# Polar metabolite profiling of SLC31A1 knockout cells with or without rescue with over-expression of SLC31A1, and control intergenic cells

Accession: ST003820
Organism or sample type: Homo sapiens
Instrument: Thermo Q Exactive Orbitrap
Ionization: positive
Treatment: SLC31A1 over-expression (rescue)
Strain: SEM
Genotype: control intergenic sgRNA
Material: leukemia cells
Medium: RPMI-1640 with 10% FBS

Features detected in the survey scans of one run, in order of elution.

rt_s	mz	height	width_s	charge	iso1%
337	180.146	5.7e5	36	-	-
337	201.052	4.4e5	24	-	-
337	144.065	4.3e5	24	-	-
337	235.913	3.7e5	19	-	-
337	199.180	3.6e5	29	-	-
337	373.169	3.4e5	17	-	-
337	201.123	3.0e5	13	-	-
337	103.955	2.8e5	21	-	-
337	235.082	2.8e5	57	-	-
337	746.606	2.8e5	51	-	-
337	269.124	2.5e5	11	-	-
337	212.103	2.3e5	24	-	-
337	162.112	1.9e5	11	-	-
339	73.076	1.9e6	6	-	-
339	112.087	1.7e6	6	-	-
339	101.071	8.4e5	36	-	-
339	137.082	7.1e5	6	-	-
339	217.097	4.1e5	14	-	-
339	132.142	3.8e5	13	-	-
339	746.569	3.5e5	36	1	45
339	102.066	3.3e5	13	-	-
339	117.066	3.1e5	29	-	-
339	255.043	3.1e5	19	-	-
339	165.077	2.8e5	17	-	-
339	228.159	2.3e5	14	-	-
339	144.081	1.9e5	14	-	-
339	290.134	1.7e5	17	-	-
339	520.509	1.7e5	43	-	-
340	180.077	1.0e6	30	-	-
340	734.568	3.3e5	48	-	-
340	186.087	3.2e5	32	-	-
340	175.086	2.2e5	17	-	-
340	139.127	2.0e5	11	-	-
340	188.055	1.8e5	19	-	-
342	98.071	2.3e6	14	-	-
342	85.076	1.7e6	10	-	-
342	134.117	1.0e6	27	-	-
342	76.076	7.3e5	21	-	-
342	227.139	3.8e5	27	-	-
342	208.064	3.1e5	27	-	-
342	116.107	2.4e5	32	-	-
342	132.143	2.4e5	16	-	-
342	132.085	2.3e5	27	-	-
342	332.146	1.9e5	36	-	-
342	154.086	1.9e5	24	-	-
342	259.092	1.8e5	17	-	-
343	188.092	2.4e6	21	1	9
343	810.600	3.1e5	60	1	74
343	459.976	2.8e5	33	-	-
343	120.044	2.7e5	43	-	-
343	142.097	2.3e5	21	-	-
345	139.050	1.5e6	33	-	-
345	301.049	1.2e6	22	1	17
345	169.061	1.0e6	46	-	-
345	185.165	7.5e5	29	-	-
345	311.118	5.2e5	16	-	-
345	186.076	5.0e5	49	-	-
345	762.595	4.3e5	48	-	-
345	216.098	3.3e5	14	-	-
345	392.288	3.1e5	38	-	-
345	301.137	3.1e5	14	-	-
345	630.049	2.7e5	36	-	-
345	134.081	2.5e5	22	-	-
345	100.039	2.5e5	27	-	-
345	813.685	2.2e5	56	-	-
345	203.139	1.8e5	32	-	-
347	217.118	1.1e6	24	-	-
347	200.103	7.1e5	65	-	-
347	172.116	6.0e5	111	-	-
347	703.575	5.4e5	40	-	-
347	142.086	4.4e5	25	-	-
347	114.055	4.2e5	100	-	-
347	240.142	3.5e5	99	-	-
347	200.164	2.4e5	102	-	-
347	808.585	2.3e5	46	1	71
347	132.066	2.1e5	27	-	-
347	245.113	1.9e5	27	-	-
347	214.071	1.8e5	64	-	-
348	266.088	5.7e5	22	-	-
348	814.631	2.6e5	44	-	-
348	193.134	2.3e5	102	-	-
348	284.099	2.1e5	21	-	-
348	782.569	1.9e5	56	-	-
348	236.077	1.9e5	46	-	-
350	130.086	8.8e5	22	-	-
350	812.615	2.0e5	56	-	-
351	112.051	2.1e6	16	1	8
351	127.061	6.3e5	16	-	-
351	164.067	3.1e5	29	-	-
351	217.107	2.6e5	30	-	-
353	118.081	2.4e6	14	-	-
353	788.617	2.4e6	48	1	43
353	234.077	1.9e6	30	-	-
353	106.086	1.0e6	21	-	-
353	732.554	8.1e5	57	1	54
353	758.570	5.5e5	48	1	53
353	99.055	5.3e5	35	-	-
353	852.890	4.0e5	24	-	-
353	300.120	3.7e5	27	-	-
353	193.155	2.8e5	10	-	-
